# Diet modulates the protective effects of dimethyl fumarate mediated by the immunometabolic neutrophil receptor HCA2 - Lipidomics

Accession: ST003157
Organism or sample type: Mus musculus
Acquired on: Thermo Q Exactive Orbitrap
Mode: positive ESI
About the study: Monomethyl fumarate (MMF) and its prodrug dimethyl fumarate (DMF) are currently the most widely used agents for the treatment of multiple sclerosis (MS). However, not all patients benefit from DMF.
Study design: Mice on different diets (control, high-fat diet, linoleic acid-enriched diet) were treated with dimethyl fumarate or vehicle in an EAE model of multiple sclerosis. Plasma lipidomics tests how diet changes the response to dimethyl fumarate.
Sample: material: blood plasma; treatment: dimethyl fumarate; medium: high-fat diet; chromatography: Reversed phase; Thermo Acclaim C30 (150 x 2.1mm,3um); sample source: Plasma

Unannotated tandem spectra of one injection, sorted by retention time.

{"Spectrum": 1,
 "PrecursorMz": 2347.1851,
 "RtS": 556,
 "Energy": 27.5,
 "peakList": [[184.074,999],[198.090,426],[502.331,255],[575.506,188],[597.487,965],[601.523,257],[621.488,194],[623.502,764],[647.503,255],[721.485,655],[747.497,430],[780.554,767],[804.562,207],[806.573,702]]}

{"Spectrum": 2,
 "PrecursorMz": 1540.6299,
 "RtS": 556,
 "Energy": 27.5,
 "peakList": [[146.982,49],[184.074,999]]}

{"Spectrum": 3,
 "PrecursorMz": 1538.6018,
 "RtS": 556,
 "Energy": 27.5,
 "peakList": [[146.982,707],[184.073,107],[198.090,85],[465.235,46],[575.506,265],[597.487,999],[598.488,82],[721.481,524],[722.475,62],[780.555,439],[781.550,54]]}

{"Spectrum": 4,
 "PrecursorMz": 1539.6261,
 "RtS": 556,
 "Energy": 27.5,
 "peakList": [[146.982,438],[184.074,999],[198.089,50],[575.507,124],[576.508,63],[597.487,374],[598.490,296],[721.481,170],[722.483,161],[780.556,162],[781.554,148]]}

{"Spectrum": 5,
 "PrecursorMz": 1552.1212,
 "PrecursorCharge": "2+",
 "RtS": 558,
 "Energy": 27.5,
 "peakList": [[575.504,200],[597.487,866],[598.491,329],[623.503,294],[624.507,152],[721.480,679],[722.485,296],[747.496,221],[780.555,999],[781.562,359],[784.586,203],[785.591,293],[806.572,311],[807.576,150]]}

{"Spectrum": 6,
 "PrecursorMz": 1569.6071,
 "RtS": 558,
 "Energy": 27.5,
 "peakList": [[184.074,999],[185.077,70]]}

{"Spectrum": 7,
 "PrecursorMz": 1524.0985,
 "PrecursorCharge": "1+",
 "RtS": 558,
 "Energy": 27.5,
 "peakList": [[184.074,999]]}

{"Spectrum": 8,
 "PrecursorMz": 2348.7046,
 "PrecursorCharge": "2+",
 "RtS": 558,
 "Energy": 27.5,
 "peakList": [[575.507,84],[597.488,400],[598.493,102],[601.521,130],[623.503,632],[624.508,169],[721.481,322],[722.485,94],[747.496,543],[748.497,151],[780.555,627],[781.554,202],[806.569,999],[807.574,279]]}

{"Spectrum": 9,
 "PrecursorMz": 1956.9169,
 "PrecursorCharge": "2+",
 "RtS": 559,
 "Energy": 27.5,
 "peakList": [[575.505,135],[597.487,576],[598.491,176],[601.519,141],[623.503,861],[624.507,231],[721.481,471],[722.482,150],[747.495,621],[748.499,198],[780.554,864],[781.557,258],[806.569,999],[807.573,327]]}

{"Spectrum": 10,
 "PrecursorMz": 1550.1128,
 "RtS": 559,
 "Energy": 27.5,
 "peakList": [[184.074,999],[784.588,41]]}

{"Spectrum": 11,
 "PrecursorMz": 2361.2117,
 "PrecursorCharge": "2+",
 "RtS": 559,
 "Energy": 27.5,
 "peakList": [[575.507,91],[597.488,219],[601.526,135],[623.502,631],[624.506,167],[721.480,235],[722.487,94],[747.496,540],[748.500,157],[780.554,471],[781.554,162],[806.570,999],[807.571,297],[1564.134,82]]}

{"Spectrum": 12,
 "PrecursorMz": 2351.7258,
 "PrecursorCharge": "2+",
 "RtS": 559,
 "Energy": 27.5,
 "peakList": [[597.487,300],[598.489,181],[623.503,785],[624.505,410],[721.483,342],[722.482,206],[747.495,514],[748.498,281],[780.553,537],[781.559,331],[784.594,230],[806.570,999],[807.574,681],[808.576,249]]}

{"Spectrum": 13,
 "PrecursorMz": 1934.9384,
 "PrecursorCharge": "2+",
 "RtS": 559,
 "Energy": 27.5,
 "peakList": [[597.486,572],[598.494,222],[623.505,403],[721.479,483],[722.484,264],[747.496,271],[758.575,874],[759.576,245],[780.562,695],[781.558,278],[784.590,999],[785.593,493],[806.561,456],[807.575,302]]}

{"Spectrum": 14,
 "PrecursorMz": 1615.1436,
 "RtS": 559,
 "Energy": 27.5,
 "peakList": [[146.983,999],[184.073,658],[538.597,194],[597.489,339],[598.489,210],[623.503,963],[624.505,349],[647.506,759],[648.508,595],[673.518,498],[747.499,337],[772.511,223],[806.571,447],[856.583,277]]}

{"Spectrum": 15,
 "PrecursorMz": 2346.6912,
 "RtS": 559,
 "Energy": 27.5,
 "peakList": [[184.074,999],[198.089,147],[597.489,346],[601.518,100],[621.488,144],[623.504,447],[647.499,100],[721.485,150],[722.486,110],[747.498,239],[780.555,286],[781.563,108],[806.575,329],[2025.829,122]]}

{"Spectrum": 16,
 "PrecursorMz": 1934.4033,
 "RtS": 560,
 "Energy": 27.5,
 "peakList": [[146.983,59],[184.074,999],[198.089,42],[597.488,94],[623.506,54],[758.576,44],[780.559,51],[806.568,51]]}

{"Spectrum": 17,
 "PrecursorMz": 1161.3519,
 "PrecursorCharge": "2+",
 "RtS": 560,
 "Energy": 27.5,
 "peakList": [[184.074,999],[206.764,302],[235.616,290],[650.692,406],[650.792,377],[721.479,449],[722.493,427],[780.550,410],[1479.338,406],[1758.122,445],[2221.645,469]]}

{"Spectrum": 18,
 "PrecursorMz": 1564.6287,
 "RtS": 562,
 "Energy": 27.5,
 "peakList": [[146.982,953],[184.074,416],[198.090,127],[465.238,82],[575.507,257],[597.487,973],[598.491,127],[601.521,236],[623.503,999],[624.498,83],[721.481,535],[747.495,456],[780.553,489],[806.570,439]]}

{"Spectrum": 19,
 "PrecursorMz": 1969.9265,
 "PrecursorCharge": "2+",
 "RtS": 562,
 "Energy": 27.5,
 "peakList": [[597.486,407],[598.489,122],[601.519,130],[623.502,855],[624.507,302],[647.504,91],[721.481,282],[722.491,102],[747.495,722],[748.497,232],[780.553,473],[781.557,165],[806.569,999],[807.573,416]]}

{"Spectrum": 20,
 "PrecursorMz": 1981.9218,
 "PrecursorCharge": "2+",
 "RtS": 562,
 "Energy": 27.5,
 "peakList": [[597.483,310],[601.528,150],[623.503,893],[624.507,268],[647.508,261],[721.480,220],[747.495,724],[748.501,187],[771.495,125],[780.556,450],[781.560,190],[806.569,999],[807.569,381],[830.570,216]]}

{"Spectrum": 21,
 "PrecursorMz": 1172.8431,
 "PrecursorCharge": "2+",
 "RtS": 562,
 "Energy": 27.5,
 "peakList": [[575.505,284],[597.486,999],[598.490,346],[601.523,87],[623.501,515],[624.509,140],[721.481,653],[722.483,203],[747.495,280],[748.495,112],[780.555,759],[781.563,284],[806.569,357],[807.571,133]]}

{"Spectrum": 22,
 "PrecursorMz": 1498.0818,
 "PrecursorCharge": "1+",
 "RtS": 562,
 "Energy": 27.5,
 "peakList": [[125.000,49],[184.074,999],[185.077,67]]}

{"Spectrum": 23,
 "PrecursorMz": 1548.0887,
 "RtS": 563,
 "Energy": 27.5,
 "peakList": [[125.000,41],[146.982,117],[184.074,999],[597.493,74],[598.493,85],[722.484,43],[780.555,58],[781.562,45]]}

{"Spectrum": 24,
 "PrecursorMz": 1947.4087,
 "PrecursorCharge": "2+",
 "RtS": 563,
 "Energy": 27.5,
 "peakList": [[597.489,584],[598.494,327],[623.501,659],[624.507,284],[721.480,587],[722.485,240],[747.494,633],[748.501,347],[758.573,237],[780.554,999],[781.562,535],[784.593,409],[806.571,844],[807.575,490]]}

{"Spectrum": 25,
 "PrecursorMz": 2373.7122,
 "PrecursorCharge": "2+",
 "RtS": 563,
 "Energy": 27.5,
 "peakList": [[597.490,355],[601.524,153],[623.501,799],[624.509,231],[647.501,180],[721.484,351],[747.492,683],[748.495,165],[780.555,512],[781.558,230],[806.569,999],[807.577,439],[1599.209,128],[3995.647,128]]}

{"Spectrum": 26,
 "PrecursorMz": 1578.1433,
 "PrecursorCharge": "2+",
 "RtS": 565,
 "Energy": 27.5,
 "peakList": [[597.490,687],[598.496,278],[601.523,211],[623.501,999],[624.509,448],[721.485,410],[722.485,288],[747.496,800],[748.496,262],[780.557,564],[781.561,303],[806.571,739],[807.572,437],[808.579,198]]}

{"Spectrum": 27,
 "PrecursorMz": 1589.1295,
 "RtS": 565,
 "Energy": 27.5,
 "peakList": [[146.982,999],[184.074,807],[597.489,466],[598.489,175],[621.490,227],[623.502,496],[624.507,237],[647.502,491],[648.508,327],[721.479,248],[747.492,221],[771.501,185],[780.555,194],[806.570,169]]}

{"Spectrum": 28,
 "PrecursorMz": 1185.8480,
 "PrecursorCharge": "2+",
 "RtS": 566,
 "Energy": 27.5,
 "peakList": [[575.505,160],[597.486,615],[598.491,257],[601.521,226],[623.503,999],[624.502,257],[721.482,409],[722.484,145],[747.497,593],[748.501,194],[780.558,442],[781.560,164],[806.566,719],[807.570,292]]}

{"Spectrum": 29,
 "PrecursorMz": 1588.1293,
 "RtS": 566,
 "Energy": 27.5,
 "peakList": [[146.982,700],[184.074,999],[198.089,111],[575.506,97],[597.486,490],[621.489,290],[623.501,556],[647.501,574],[721.479,208],[747.498,237],[771.497,244],[780.555,219],[806.562,140],[830.573,155]]}

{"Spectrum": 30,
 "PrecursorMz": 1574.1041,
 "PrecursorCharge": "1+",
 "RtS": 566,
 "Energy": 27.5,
 "peakList": [[146.982,143],[184.074,999],[597.487,46],[623.506,109],[624.514,57]]}

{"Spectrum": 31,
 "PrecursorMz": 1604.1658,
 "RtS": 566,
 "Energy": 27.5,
 "peakList": [[146.982,155],[184.074,999],[597.491,78],[623.499,95],[624.506,54],[647.506,43]]}

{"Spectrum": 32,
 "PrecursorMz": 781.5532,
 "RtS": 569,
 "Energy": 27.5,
 "peakList": [[86.097,328],[87.100,41],[146.982,915],[147.986,44],[184.074,999],[185.078,41],[576.508,184],[597.485,44],[598.491,421],[722.488,108]]}

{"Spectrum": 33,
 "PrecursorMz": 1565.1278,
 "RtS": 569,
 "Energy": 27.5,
 "peakList": [[184.074,999],[185.077,129]]}

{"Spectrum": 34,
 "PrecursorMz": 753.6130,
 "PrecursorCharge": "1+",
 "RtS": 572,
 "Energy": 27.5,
 "peakList": [[184.074,999]]}

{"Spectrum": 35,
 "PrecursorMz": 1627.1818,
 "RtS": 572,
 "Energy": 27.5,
 "peakList": [[184.074,999]]}

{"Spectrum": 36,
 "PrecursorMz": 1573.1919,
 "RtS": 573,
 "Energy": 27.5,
 "peakList": [[184.074,999],[184.455,46],[185.077,74],[298.327,44]]}

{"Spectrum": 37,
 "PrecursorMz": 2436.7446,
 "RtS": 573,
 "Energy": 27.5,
 "peakList": [[184.074,999],[203.936,113],[231.522,118],[292.534,126],[456.924,162],[653.206,156],[657.731,168],[997.695,173],[1453.718,185]]}

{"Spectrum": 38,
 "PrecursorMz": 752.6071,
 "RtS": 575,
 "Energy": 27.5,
 "peakList": [[184.074,999]]}

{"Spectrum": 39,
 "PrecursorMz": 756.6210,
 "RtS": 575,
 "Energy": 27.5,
 "peakList": [[86.097,46],[184.074,999],[185.077,334],[186.078,276]]}

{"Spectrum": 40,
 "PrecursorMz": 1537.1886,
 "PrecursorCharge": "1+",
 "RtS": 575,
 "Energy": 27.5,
 "peakList": [[184.074,999]]}

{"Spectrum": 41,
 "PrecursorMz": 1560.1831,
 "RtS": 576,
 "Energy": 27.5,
 "peakList": [[184.074,999]]}

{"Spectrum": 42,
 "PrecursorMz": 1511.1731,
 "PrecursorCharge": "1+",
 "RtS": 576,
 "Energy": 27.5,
 "peakList": [[184.074,999]]}

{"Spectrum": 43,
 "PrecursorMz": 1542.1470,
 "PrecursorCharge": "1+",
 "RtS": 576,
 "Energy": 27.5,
 "peakList": [[184.074,999],[185.078,52]]}

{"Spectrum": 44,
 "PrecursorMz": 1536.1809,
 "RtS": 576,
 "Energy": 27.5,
 "peakList": [[184.074,999]]}

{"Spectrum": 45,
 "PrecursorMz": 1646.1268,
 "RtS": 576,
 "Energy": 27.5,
 "peakList": [[184.074,999],[185.077,95]]}

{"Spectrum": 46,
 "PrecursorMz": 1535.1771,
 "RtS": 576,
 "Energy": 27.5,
 "peakList": [[184.074,999]]}

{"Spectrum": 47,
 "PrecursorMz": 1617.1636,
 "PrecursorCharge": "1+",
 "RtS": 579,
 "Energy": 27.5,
 "peakList": [[184.074,999],[185.077,46]]}

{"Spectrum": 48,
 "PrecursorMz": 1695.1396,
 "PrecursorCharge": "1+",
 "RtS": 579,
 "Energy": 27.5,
 "peakList": [[184.074,999]]}

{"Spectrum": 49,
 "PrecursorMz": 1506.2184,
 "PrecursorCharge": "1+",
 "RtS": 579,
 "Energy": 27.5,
 "peakList": [[184.074,999],[753.614,42]]}

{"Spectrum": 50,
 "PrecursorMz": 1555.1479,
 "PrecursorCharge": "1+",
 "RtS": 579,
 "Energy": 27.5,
 "peakList": [[184.074,999],[185.078,60]]}

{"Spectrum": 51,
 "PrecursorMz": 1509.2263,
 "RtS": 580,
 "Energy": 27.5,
 "peakList": [[184.074,999],[185.078,107]]}

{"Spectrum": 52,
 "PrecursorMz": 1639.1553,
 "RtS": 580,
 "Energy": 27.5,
 "peakList": [[146.981,86],[184.074,999],[241.504,44],[647.500,231],[648.509,135],[771.487,94],[772.497,46],[834.934,49],[943.684,54]]}

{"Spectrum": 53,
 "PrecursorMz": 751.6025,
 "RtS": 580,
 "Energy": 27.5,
 "peakList": [[91.952,95],[184.074,999]]}

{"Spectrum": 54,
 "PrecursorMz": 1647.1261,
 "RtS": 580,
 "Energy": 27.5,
 "peakList": [[184.074,999],[185.077,169],[186.078,43]]}

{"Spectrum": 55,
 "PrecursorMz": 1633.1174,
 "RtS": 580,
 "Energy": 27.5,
 "peakList": [[125.000,44],[184.074,999],[244.126,66],[252.215,48],[351.746,53],[376.158,57],[447.628,59],[466.639,60],[585.405,68]]}

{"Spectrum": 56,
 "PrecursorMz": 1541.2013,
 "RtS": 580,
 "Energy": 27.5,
 "peakList": [[184.074,999],[185.078,166],[186.079,65]]}

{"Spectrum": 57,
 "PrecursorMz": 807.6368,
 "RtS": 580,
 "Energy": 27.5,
 "peakList": [[86.097,68],[146.982,72],[184.074,999],[624.507,43]]}

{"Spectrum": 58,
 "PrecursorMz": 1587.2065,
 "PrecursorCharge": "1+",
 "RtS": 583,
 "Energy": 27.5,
 "peakList": [[184.074,999],[185.077,54]]}

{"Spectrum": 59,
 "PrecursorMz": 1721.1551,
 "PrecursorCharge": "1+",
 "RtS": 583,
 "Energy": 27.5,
 "peakList": [[184.074,999],[185.078,41]]}

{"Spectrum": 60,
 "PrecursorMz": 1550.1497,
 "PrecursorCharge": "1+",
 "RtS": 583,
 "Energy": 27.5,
 "peakList": [[184.074,999]]}

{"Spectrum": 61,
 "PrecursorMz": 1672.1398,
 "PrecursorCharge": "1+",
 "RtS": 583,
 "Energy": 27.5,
 "peakList": [[184.074,999],[185.077,77]]}

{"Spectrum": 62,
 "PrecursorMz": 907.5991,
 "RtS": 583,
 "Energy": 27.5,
 "peakList": [[78.999,232],[91.948,999],[91.955,898],[515.915,265]]}

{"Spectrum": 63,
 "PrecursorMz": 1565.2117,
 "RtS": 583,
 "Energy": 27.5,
 "peakList": [[184.074,999],[185.077,125]]}

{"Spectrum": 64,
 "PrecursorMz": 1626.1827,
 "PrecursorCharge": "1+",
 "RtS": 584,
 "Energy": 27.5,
 "peakList": [[184.074,999]]}

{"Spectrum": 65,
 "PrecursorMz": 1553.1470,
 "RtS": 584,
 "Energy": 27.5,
 "peakList": [[184.074,999],[185.078,123]]}

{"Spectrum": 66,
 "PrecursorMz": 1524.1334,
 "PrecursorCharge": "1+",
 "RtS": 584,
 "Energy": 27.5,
 "peakList": [[184.074,999]]}

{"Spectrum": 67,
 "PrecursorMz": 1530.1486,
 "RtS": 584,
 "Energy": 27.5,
 "peakList": [[184.074,999]]}

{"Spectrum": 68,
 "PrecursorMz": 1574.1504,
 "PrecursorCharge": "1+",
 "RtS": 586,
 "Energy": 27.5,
 "peakList": [[184.074,999]]}

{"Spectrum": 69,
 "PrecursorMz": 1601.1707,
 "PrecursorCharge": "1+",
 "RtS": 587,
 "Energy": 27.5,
 "peakList": [[184.074,999],[185.077,48]]}

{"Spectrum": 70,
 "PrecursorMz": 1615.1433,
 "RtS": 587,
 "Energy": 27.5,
 "peakList": [[146.982,175],[184.074,999],[198.089,48],[623.504,149],[635.505,59],[647.496,130],[648.508,83],[673.515,64],[747.503,60],[771.489,46],[806.574,46]]}

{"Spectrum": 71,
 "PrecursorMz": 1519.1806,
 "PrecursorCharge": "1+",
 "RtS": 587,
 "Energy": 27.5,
 "peakList": [[125.000,41],[184.074,999]]}

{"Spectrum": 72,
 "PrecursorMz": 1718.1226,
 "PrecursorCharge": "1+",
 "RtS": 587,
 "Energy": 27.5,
 "peakList": [[146.982,446],[160.084,90],[184.073,401],[250.045,116],[344.322,142],[408.404,124],[625.515,275],[646.558,415],[647.489,999],[648.507,563],[770.549,239],[771.498,287],[830.569,203]]}

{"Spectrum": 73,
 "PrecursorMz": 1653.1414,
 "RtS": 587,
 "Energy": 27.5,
 "peakList": [[146.983,172],[184.074,999],[198.089,57],[507.023,51],[635.505,198],[636.508,160],[647.504,59],[673.518,214],[674.520,214],[759.496,63],[797.513,113],[798.513,78],[818.570,60],[983.642,73]]}

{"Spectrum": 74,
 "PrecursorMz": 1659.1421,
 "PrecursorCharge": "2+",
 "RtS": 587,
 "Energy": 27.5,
 "peakList": [[234.883,402],[305.587,466],[465.078,522],[635.503,999],[686.057,716],[719.130,624],[770.538,852],[798.516,759],[856.585,746]]}

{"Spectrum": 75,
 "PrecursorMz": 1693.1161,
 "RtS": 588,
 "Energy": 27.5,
 "peakList": [[146.982,999],[184.074,958],[623.507,964],[646.556,388],[647.506,389],[673.524,390],[674.528,519],[747.500,381],[770.547,305],[797.524,307],[799.526,353],[806.569,400],[1122.875,270],[1292.883,278]]}

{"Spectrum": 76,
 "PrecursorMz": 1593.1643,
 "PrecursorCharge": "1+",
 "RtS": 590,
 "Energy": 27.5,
 "peakList": [[184.074,999],[185.077,51]]}

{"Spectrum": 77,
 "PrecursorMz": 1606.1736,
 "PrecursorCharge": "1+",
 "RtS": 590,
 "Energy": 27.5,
 "peakList": [[184.074,999],[185.078,51]]}

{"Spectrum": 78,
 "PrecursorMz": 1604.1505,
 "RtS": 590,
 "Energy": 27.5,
 "peakList": [[184.074,999]]}

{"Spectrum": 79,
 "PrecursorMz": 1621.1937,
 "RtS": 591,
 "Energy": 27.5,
 "peakList": [[146.982,54],[184.074,999],[185.077,81],[623.506,43]]}

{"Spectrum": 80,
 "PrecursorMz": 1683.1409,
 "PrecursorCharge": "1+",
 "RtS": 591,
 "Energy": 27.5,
 "peakList": [[146.982,204],[184.074,999],[623.502,80],[635.507,186],[636.509,142],[646.561,109],[673.530,74],[696.252,93],[744.443,83],[760.513,96],[770.562,83],[1268.615,87],[1529.417,106],[1553.288,78]]}

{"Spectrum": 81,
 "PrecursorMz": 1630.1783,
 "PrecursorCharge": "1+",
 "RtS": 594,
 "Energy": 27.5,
 "peakList": [[146.982,65],[184.074,999],[649.516,43]]}

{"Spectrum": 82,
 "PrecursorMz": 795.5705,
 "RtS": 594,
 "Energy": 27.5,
 "peakList": [[86.097,196],[91.951,102],[95.086,45],[146.982,512],[184.074,999],[185.077,142],[186.079,68],[590.530,104],[612.506,297]]}

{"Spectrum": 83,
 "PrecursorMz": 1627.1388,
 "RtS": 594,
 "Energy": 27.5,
 "peakList": [[146.982,846],[184.074,999],[198.089,209],[344.412,219],[635.496,899],[636.511,586],[646.557,720],[647.563,539],[648.506,408],[747.505,224],[771.518,210],[796.809,218],[818.580,292],[819.581,270]]}

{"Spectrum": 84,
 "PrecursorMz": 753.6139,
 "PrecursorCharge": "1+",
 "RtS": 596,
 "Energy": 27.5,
 "peakList": [[184.074,999]]}

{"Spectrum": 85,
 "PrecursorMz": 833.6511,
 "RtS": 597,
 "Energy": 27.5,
 "peakList": [[86.097,220],[146.982,529],[184.074,999],[628.540,70],[650.522,335],[774.516,43]]}

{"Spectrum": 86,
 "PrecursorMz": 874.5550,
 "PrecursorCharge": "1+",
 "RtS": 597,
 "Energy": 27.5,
 "peakList": [[86.097,428],[91.954,225],[146.982,814],[170.821,71],[184.074,200],[399.390,84],[491.256,86],[601.522,180],[623.502,999],[747.497,383],[806.568,233]]}

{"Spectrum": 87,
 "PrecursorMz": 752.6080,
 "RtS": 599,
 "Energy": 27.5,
 "peakList": [[184.074,999]]}

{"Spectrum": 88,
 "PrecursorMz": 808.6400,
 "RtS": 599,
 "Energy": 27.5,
 "peakList": [[86.097,42],[184.074,999]]}

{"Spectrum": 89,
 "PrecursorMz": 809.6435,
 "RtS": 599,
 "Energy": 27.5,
 "peakList": [[184.074,999],[185.078,142]]}

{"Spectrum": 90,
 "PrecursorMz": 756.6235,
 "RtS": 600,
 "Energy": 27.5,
 "peakList": [[86.097,44],[91.951,41],[184.074,999],[185.078,136],[186.079,109]]}

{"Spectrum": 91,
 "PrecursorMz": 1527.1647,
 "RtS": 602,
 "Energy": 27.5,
 "peakList": [[146.983,90],[184.074,999],[185.077,93],[731.500,60]]}
